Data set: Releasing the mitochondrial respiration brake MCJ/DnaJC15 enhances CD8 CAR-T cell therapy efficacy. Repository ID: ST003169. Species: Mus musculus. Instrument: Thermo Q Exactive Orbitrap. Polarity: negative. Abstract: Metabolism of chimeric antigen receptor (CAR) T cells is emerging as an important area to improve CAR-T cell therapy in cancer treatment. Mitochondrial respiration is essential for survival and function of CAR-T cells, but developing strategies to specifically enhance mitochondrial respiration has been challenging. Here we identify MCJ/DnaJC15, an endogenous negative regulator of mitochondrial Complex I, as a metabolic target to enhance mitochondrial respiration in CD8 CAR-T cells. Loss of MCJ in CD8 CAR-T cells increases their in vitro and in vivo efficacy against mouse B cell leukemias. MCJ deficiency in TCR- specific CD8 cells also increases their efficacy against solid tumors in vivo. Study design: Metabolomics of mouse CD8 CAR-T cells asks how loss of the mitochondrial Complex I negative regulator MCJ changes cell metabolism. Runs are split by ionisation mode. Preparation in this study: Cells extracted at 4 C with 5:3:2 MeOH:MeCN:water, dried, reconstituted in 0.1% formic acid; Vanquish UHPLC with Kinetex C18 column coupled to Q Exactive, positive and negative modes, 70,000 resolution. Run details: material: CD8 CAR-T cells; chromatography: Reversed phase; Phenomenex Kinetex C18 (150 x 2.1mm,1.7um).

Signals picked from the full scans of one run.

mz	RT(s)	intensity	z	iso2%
217.003	3	7.4e5	-	-
116.929	4	8.5e5	-	-
217.003	4	7.7e5	-	-
141.017	5	6.7e5	-	-
145.963	6	1.3e6	-	-
141.017	6	7.1e5	-	-
217.003	7	7.8e5	-	-
145.963	9	1.3e6	-	-
141.017	9	7.1e5	-	-
145.963	10	1.3e6	-	-
116.929	11	8.4e5	-	-
141.017	11	7.2e5	-	-
217.003	11	8.2e5	-	-
141.017	11	7.1e5	-	-
116.929	13	8.7e5	-	-
217.003	13	8.0e5	-	-
145.963	14	1.3e6	-	-
116.929	15	8.3e5	-	-
217.003	16	7.9e5	-	-
145.963	16	1.3e6	-	-
141.017	18	7.2e5	-	-
116.929	19	8.5e5	-	-
145.963	20	1.3e6	-	-
145.963	22	1.3e6	-	-
141.017	22	7.2e5	-	-
217.003	23	7.9e5	-	-
116.929	23	8.0e5	-	-
116.929	24	7.5e5	-	-
145.963	25	1.3e6	-	-
141.017	28	7.0e5	-	-
145.963	28	1.3e6	-	-
217.003	29	7.4e5	-	-
116.929	30	7.8e5	-	-
145.963	30	1.1e6	-	-
141.017	31	7.1e5	-	-
167.834	34	6.4e5	-	-
132.030	35	2.5e6	-	-
167.834	35	9.4e5	-	-
134.895	35	2.3e6	-	-
92.928	35	2.0e6	-	-
136.892	35	7.9e5	-	-
165.837	35	3.0e6	-	-
88.988	35	2.5e6	1	-
128.035	35	8.9e5	1	-
164.839	36	2.0e6	-	-
88.988	36	3.1e6	1	-
94.925	36	1.5e6	-	-
146.046	36	7.8e6	1	-
146.867	36	7.6e5	-	-
144.870	36	6.9e5	-	-
132.030	37	5.2e6	1	1
92.928	37	3.3e6	-	-
94.925	37	2.1e6	-	-
145.963	37	1.6e6	-	-
160.842	37	9.7e5	-	-
163.840	38	3.1e6	-	-
165.837	38	3.0e6	-	-
162.842	38	2.7e6	-	-
164.840	38	2.3e6	-	-
146.867	38	1.5e6	-	-
144.870	38	1.2e6	-	-
167.834	38	1.0e6	-	-
166.835	38	8.0e5	-	-
216.099	38	6.6e6	1	-
215.033	38	2.1e6	-	-
162.839	38	1.1e6	-	-
343.995	38	8.3e5	-	-
128.892	38	7.1e5	1	99
208.935	38	1.2e6	-	-
145.062	38	1.1e6	-	-
268.801	38	1.5e7	-	-
270.798	38	1.0e7	-	-
266.804	38	9.8e6	-	-
102.957	38	9.4e6	-	-
326.760	38	5.7e6	-	-
328.757	38	4.4e6	-	-
444.674	38	4.1e6	-	-
210.842	38	3.7e6	-	-
150.887	38	3.6e6	-	-
442.677	38	3.6e6	-	-
384.718	38	3.5e6	-	-
386.715	38	3.5e6	-	-
272.795	38	3.4e6	-	-
96.922	38	3.2e6	-	-
504.630	38	3.1e6	-	-
560.591	38	2.9e6	-	-
208.845	38	2.8e6	-	-
324.763	38	2.8e6	-	-
562.588	38	2.7e6	-	-
446.671	38	2.4e6	-	-
212.839	38	2.0e6	-	-
330.754	38	1.9e6	-	-
388.712	38	1.9e6	-	-
145.963	38	1.8e6	-	-
382.721	38	1.7e6	-	-
154.881	38	1.3e6	-	-
274.058	38	7.1e5	-	-
278.830	39	4.4e6	-	-
276.833	39	3.2e6	-	-
280.827	39	2.1e6	-	-
152.884	39	1.5e6	-	-
346.817	39	1.4e6	-	-
532.719	39	6.7e5	-	-
112.986	39	3.1e7	-	-
92.928	39	2.0e7	-	-
288.859	39	4.5e6	-	-
286.862	39	4.1e6	-	-
228.903	39	3.8e6	-	-
354.849	39	1.8e6	-	-
218.874	39	1.7e6	-	-
356.846	39	1.7e6	-	-
220.871	39	1.6e6	-	-
422.836	39	1.4e6	-	-
424.833	39	1.4e6	-	-
290.856	39	1.2e6	-	-
482.792	39	1.1e6	-	-
550.780	39	1.0e6	-	-
414.805	39	9.8e5	-	-
480.795	39	9.4e5	-	-
472.763	39	9.0e5	-	-
540.751	39	8.5e5	-	-
124.007	39	8.2e5	-	-
412.808	39	7.9e5	-	-
344.820	39	7.9e5	-	-
608.738	39	7.8e5	-	-
530.722	39	7.6e5	-	-
598.709	39	7.4e5	-	-
370.862	39	7.0e5	-	-
368.864	39	6.7e5	-	-
296.890	39	6.5e6	1	64
364.878	39	3.3e6	-	-
230.900	39	2.7e6	-	-
432.865	39	2.5e6	-	-
366.875	39	2.4e6	-	-
170.944	39	2.1e6	-	-
490.824	39	1.5e6	-	-
492.821	39	1.4e6	-	-
310.906	39	1.4e6	-	-
446.881	39	1.4e6	-	-
378.893	39	1.4e6	-	-
558.811	39	1.3e6	-	-
560.808	39	1.2e6	-	-
116.972	39	1.1e6	-	-
181.072	39	1.1e6	-	-
380.890	39	9.7e5	-	-
618.767	39	9.6e5	-	-
312.903	39	9.5e5	-	-
548.783	39	8.4e5	-	-
506.836	39	7.7e5	-	-
628.796	39	7.3e5	-	-
172.941	39	7.3e5	-	-
300.884	39	7.1e5	-	-
572.826	39	6.8e5	-	-
102.957	40	2.2e7	1	34
306.919	40	9.8e6	1	31
238.932	40	8.5e6	1	34
388.922	40	3.0e6	1	40
500.853	40	2.2e6	1	63
252.947	40	1.8e6	-	-
568.840	40	1.6e6	1	59
434.862	40	1.6e6	-	-
514.868	40	1.5e6	-	-
582.856	40	1.3e6	-	-
516.865	40	1.1e6	-	-
636.827	40	8.4e5	-	-
448.878	40	8.1e5	-	-
538.913	40	7.0e5	-	-
626.799	40	6.9e5	-	-
470.925	40	6.4e5	-	-
248.960	40	1.5e7	1	1
374.907	40	5.7e6	1	36
442.894	40	4.5e6	1	31
262.976	40	4.5e6	1	-
466.938	40	3.2e6	1	-
320.935	40	3.1e6	1	32
456.910	40	2.6e6	1	32
524.897	40	2.2e6	1	36
578.869	40	2.0e6	1	25
592.885	40	1.6e6	-	-
431.025	40	1.1e6	-	-
650.843	40	9.1e5	-	-
660.872	40	8.2e5	-	-
606.900	40	6.7e5	-	-
112.986	40	5.1e7	1	1
316.948	40	1.2e7	1	2
305.079	40	7.6e6	1	4
384.935	40	6.8e6	1	3
127.001	40	5.9e6	1	-
180.973	40	5.9e6	1	-
330.964	40	5.5e6	1	-
452.923	40	4.4e6	1	-
398.951	40	4.0e6	1	-
510.881	40	3.3e6	1	31
520.910	40	2.8e6	1	-
89.024	40	2.5e6	-	-
373.066	40	2.4e6	1	-
534.926	40	2.3e6	1	-
441.054	40	2.1e6	1	-
225.062	40	1.9e6	-	-
602.913	40	1.4e6	-	-
588.898	40	1.4e6	1	-
194.989	40	1.3e6	-	-
480.954	40	1.1e6	-	-
71.014	40	1.0e6	-	-
412.967	40	9.6e5	-	-
499.013	40	9.2e5	-	-
344.979	40	9.0e5	-	-
548.941	40	8.3e5	-	-
646.856	40	8.2e5	-	-
119.035	40	8.1e5	-	-
87.009	40	7.7e5	-	-
577.029	40	7.4e5	-	-
584.853	40	7.3e5	-	-
567.000	40	7.1e5	-	-
237.091	40	2.3e7	1	4
215.033	40	8.1e6	1	34
179.056	40	5.1e6	1	-
509.041	40	1.2e6	1	-
363.038	40	9.0e5	-	-
161.046	40	7.0e5	-	-
173.104	41	8.2e5	-	-
92.928	41	3.4e6	-	-
295.050	41	2.5e6	-	-
297.047	41	8.5e5	-	-
105.017	41	6.7e5	-	-
188.972	42	2.5e6	-	-
158.979	42	1.3e6	-	-
242.943	42	1.1e6	-	-
160.842	42	4.1e7	1	95
164.836	42	1.2e7	1	10
174.956	42	8.1e6	1	-
195.811	42	3.7e6	-	-
199.805	42	2.4e6	-	-
158.847	42	2.3e6	-	-
207.837	42	1.1e6	-	-
190.928	42	1.1e6	-	-
205.840	42	1.1e6	-	-
146.939	42	1.0e6	-	-
272.967	42	7.9e5	-	-
228.960	42	7.0e6	1	5
193.993	42	4.5e6	-	-
238.997	42	4.2e6	-	-
170.833	42	3.8e6	-	-
152.979	42	3.0e6	-	-
168.836	42	2.2e6	-	-
238.000	42	1.9e6	-	-
134.988	42	1.9e6	-	-
132.868	42	1.8e6	-	-
172.830	42	1.8e6	1	44
210.006	42	1.5e6	-	-
200.965	42	1.2e6	-	-
191.995	42	1.2e6	-	-
134.865	42	1.1e6	-	-
252.946	42	1.1e6	-	-
136.863	42	6.6e5	-	-
194.990	43	2.0e7	1	2
168.949	43	9.5e6	1	32
148.984	43	7.5e6	-	-
176.979	43	4.7e6	-	-
306.944	43	3.1e6	1	-
166.995	43	3.0e6	-	-
200.933	43	2.1e6	-	-
147.988	43	2.1e6	-	-
222.985	43	1.8e6	-	-
278.949	43	1.5e6	-	-
209.006	43	1.4e6	-	-
140.954	43	1.2e6	-	-
175.983	43	1.1e6	-	-
320.960	43	1.0e6	-	-
288.907	43	9.3e5	-	-
340.920	43	7.9e5	-	-
334.939	43	7.5e5	-	-
170.871	43	7.3e5	-	-
202.930	43	7.2e5	-	-
165.999	43	6.6e5	-	-
302.913	43	6.3e5	-	-
122.988	43	2.6e6	-	-
180.982	43	2.0e6	-	-
196.944	43	1.8e6	-	-
242.934	43	9.7e5	-	-
454.898	43	7.9e5	-	-
394.919	43	7.7e5	-	-
198.941	43	6.7e5	-	-
242.976	43	6.6e5	-	-
210.962	43	3.7e7	1	1
202.079	43	2.9e6	1	-
196.983	43	9.1e5	-	-
182.967	43	1.5e7	1	2
224.978	43	5.6e6	1	5
252.973	43	2.9e6	1	-
340.947	43	1.4e6	-	-
414.905	43	9.7e5	-	-
178.978	44	1.8e8	1	-
150.983	44	1.2e8	1	1
192.993	44	1.8e7	1	2
298.936	44	1.0e7	1	4
164.999	44	8.5e6	-	-
238.957	44	8.3e6	1	-
134.988	44	4.8e6	-	-
556.911	44	4.2e6	1	6
460.911	44	3.6e6	1	4
432.916	44	2.6e6	1	7
312.952	44	2.2e6	-	-
220.988	44	1.6e6	-	-
520.932	44	1.4e6	-	-
284.957	44	1.3e6	-	-
538.901	44	1.3e6	-	-
570.927	44	1.1e6	-	-
316.947	44	1.1e6	-	-
616.890	44	9.4e5	-	-
510.906	44	8.1e5	-	-
344.942	44	7.9e5	-	-
366.924	44	7.4e5	-	-
106.993	44	1.2e7	-	-
270.941	44	9.7e6	1	3
506.916	44	3.6e6	1	7
151.986	44	2.7e6	-	-
154.972	44	9.2e5	-	-
162.983	44	7.2e5	-	-
212.966	44	7.1e5	-	-
242.946	44	2.4e6	-	-
478.921	44	1.5e6	-	-
288.952	44	1.3e6	-	-
474.926	44	1.1e6	-	-
260.957	44	1.0e6	-	-
386.910	44	6.7e5	-	-
206.973	44	6.8e6	-	-
179.981	44	5.8e6	-	-
194.990	44	5.0e6	-	-
326.931	44	3.8e6	1	-
196.944	44	1.1e6	-	-
428.927	44	7.5e5	-	-
266.952	44	7.2e5	-	-
372.937	44	6.7e5	-	-
145.963	45	1.7e6	-	-
180.982	45	2.7e6	-	-
176.962	45	8.6e5	-	-
148.967	46	7.4e5	-	-
145.963	46	1.7e6	-	-
202.941	46	8.9e5	-	-
75.009	46	6.4e5	-	-
112.986	47	3.7e6	-	-
236.978	47	1.5e6	-	-
128.035	47	6.3e6	1	-
176.999	47	5.8e6	1	1
218.970	47	5.0e6	-	-
306.077	47	4.4e6	1	4
246.965	47	2.1e6	-	-
234.020	47	2.1e6	-	-
216.009	47	1.5e6	-	-
262.015	47	1.3e6	-	-
184.934	47	9.4e5	-	-
149.004	47	7.9e5	-	-
264.973	47	7.8e5	-	-
163.960	47	7.3e5	-	-
191.955	47	6.6e5	-	-
366.056	47	6.3e5	-	-
89.024	47	1.6e7	1	1
156.939	47	1.5e6	-	-
210.950	47	1.3e6	-	-
203.014	47	1.3e6	-	-
244.986	47	6.7e5	-	-
71.014	47	6.7e5	-	-
68.996	47	4.8e6	1	-
243.968	47	1.8e6	1	-
606.074	47	9.6e5	1	-
218.886	47	7.2e5	-	-
116.929	47	7.0e5	-	-
112.986	48	2.1e7	1	-
96.960	48	2.1e7	-	-
117.019	48	9.4e5	1	-
98.956	48	9.4e5	-	-
305.069	48	6.5e5	2	-
194.927	48	3.2e6	-	-
251.904	48	1.6e6	-	-
216.909	48	1.4e6	-	-
71.014	48	9.0e5	-	-
196.885	48	7.5e5	-	-
96.960	48	2.1e7	-	-
112.986	49	1.0e7	-	-
167.021	50	1.3e6	1	-
235.974	51	6.6e5	-	-
130.087	54	8.3e5	-	-
180.067	54	8.5e6	1	-
137.036	54	1.8e6	1	1
145.963	54	1.5e6	-	-
151.026	54	1.0e6	-	-
198.075	54	7.6e5	-	-
228.960	56	1.4e6	-	-
178.978	56	1.3e6	-	-
235.974	56	9.4e5	-	-
164.999	56	1.5e6	1	7
150.983	56	1.4e6	1	10
179.014	56	1.3e6	1	4
177.968	56	7.2e5	-	-
221.958	57	6.6e5	-	-
235.974	57	9.6e5	-	-
234.976	58	9.3e5	1	38
177.968	58	7.6e5	-	-
235.974	58	9.8e5	-	-
